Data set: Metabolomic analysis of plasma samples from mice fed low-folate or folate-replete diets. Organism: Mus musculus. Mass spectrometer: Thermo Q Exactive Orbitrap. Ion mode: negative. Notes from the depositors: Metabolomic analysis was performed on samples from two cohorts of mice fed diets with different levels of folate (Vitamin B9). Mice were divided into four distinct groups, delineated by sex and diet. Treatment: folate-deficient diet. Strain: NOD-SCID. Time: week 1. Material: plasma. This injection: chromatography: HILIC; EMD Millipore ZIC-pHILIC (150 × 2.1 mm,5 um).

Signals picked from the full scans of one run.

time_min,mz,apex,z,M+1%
0.23,125.900,5.7e4,-,-
0.27,91.022,3.9e5,-,-
0.51,91.022,4.0e5,-,-
0.51,121.030,2.6e5,-,-
0.59,80.965,2.3e5,-,-
0.72,91.022,3.6e5,-,-
0.78,91.022,4.2e5,-,-
0.78,411.091,6.6e4,-,-
0.90,91.022,4.3e5,-,-
0.92,121.030,2.6e5,-,-
1.02,125.900,6.5e4,-,-
1.06,91.022,4.0e5,-,-
1.12,125.900,6.7e4,-,-
1.20,125.900,6.5e4,-,-
1.22,214.833,7.7e4,-,-
1.36,91.022,4.1e5,-,-
1.38,343.064,4.9e4,-,-
1.40,292.892,8.2e4,-,-
1.44,212.835,6.9e4,-,-
1.44,205.833,5.1e4,-,-
1.46,196.867,1.0e5,-,-
1.46,169.834,4.8e4,-,-
1.46,167.837,4.6e4,-,-
1.48,366.015,3.4e5,2,34
1.48,367.013,2.8e5,2,32
1.48,365.016,1.8e5,2,28
1.48,194.869,1.2e5,-,-
1.50,368.012,1.7e5,2,25
1.50,289.078,6.5e4,-,-
1.50,907.539,6.3e4,-,-
1.50,369.010,4.9e4,-,-
1.50,290.077,4.7e4,-,-
1.52,298.083,2.9e5,-,-
1.52,909.555,1.8e5,1,48
1.52,462.258,1.8e5,1,28
1.52,280.242,1.5e5,-,-
1.52,461.250,1.3e5,-,-
1.52,671.073,1.0e5,-,-
1.52,789.531,7.0e4,-,-
1.52,667.079,6.8e4,-,-
1.52,280.113,5.0e4,-,-
1.54,279.735,3.8e5,-,-
1.54,561.492,3.0e5,-,-
1.54,264.210,2.2e5,-,-
1.54,590.448,2.1e5,-,-
1.54,616.465,1.6e5,1,45
1.54,901.369,1.4e5,1,61
1.54,669.076,1.3e5,-,-
1.54,98.396,1.2e5,-,-
1.54,367.359,1.0e5,-,-
1.54,769.508,9.1e4,-,-
1.54,331.728,7.3e4,-,-
1.54,105.043,6.9e4,-,-
1.56,328.287,3.7e5,-,-
1.56,456.275,3.6e5,-,-
1.56,473.283,2.9e5,1,38
1.56,277.720,2.7e5,-,-
1.56,125.900,1.9e5,-,-
1.56,574.455,1.9e5,-,-
1.56,98.509,1.8e5,-,-
1.56,881.524,1.7e5,1,54
1.56,834.528,1.6e5,-,-
1.56,266.226,1.5e5,-,-
1.56,618.480,1.3e5,-,-
1.56,553.426,1.2e5,-,-
1.56,507.370,1.1e5,-,-
1.56,865.509,1.1e5,-,-
1.56,531.213,1.1e5,-,-
1.56,506.272,1.1e5,-,-
1.56,535.475,9.8e4,-,-
1.56,604.463,9.6e4,-,-
1.56,500.383,9.1e4,-,-
1.56,223.799,8.4e4,-,-
1.56,602.448,8.0e4,-,-
1.56,863.565,5.2e4,-,-
1.58,98.398,3.8e5,-,-
1.58,434.310,3.6e5,-,-
1.58,114.936,3.5e5,-,-
1.58,861.556,3.2e5,-,-
1.58,671.468,3.0e5,1,41
1.58,745.509,2.7e5,-,-
1.58,577.486,2.4e5,-,-
1.58,817.548,2.3e5,-,-
1.58,864.546,2.3e5,-,-
1.58,773.539,2.2e5,-,-
1.58,763.517,2.1e5,-,-
1.58,503.412,2.1e5,-,-
1.58,653.305,2.0e5,-,-
1.58,264.712,1.7e5,-,-
1.58,771.524,1.6e5,1,46
1.58,765.534,1.4e5,-,-
1.58,94.068,1.4e5,-,-
1.58,284.296,1.4e5,-,-
1.58,530.431,1.3e5,-,-
1.58,788.524,1.3e5,-,-
1.58,498.931,1.2e5,-,-
1.58,668.284,1.2e5,-,-
1.58,593.482,1.1e5,-,-
1.58,300.255,1.1e5,-,-
1.58,406.278,9.9e4,-,-
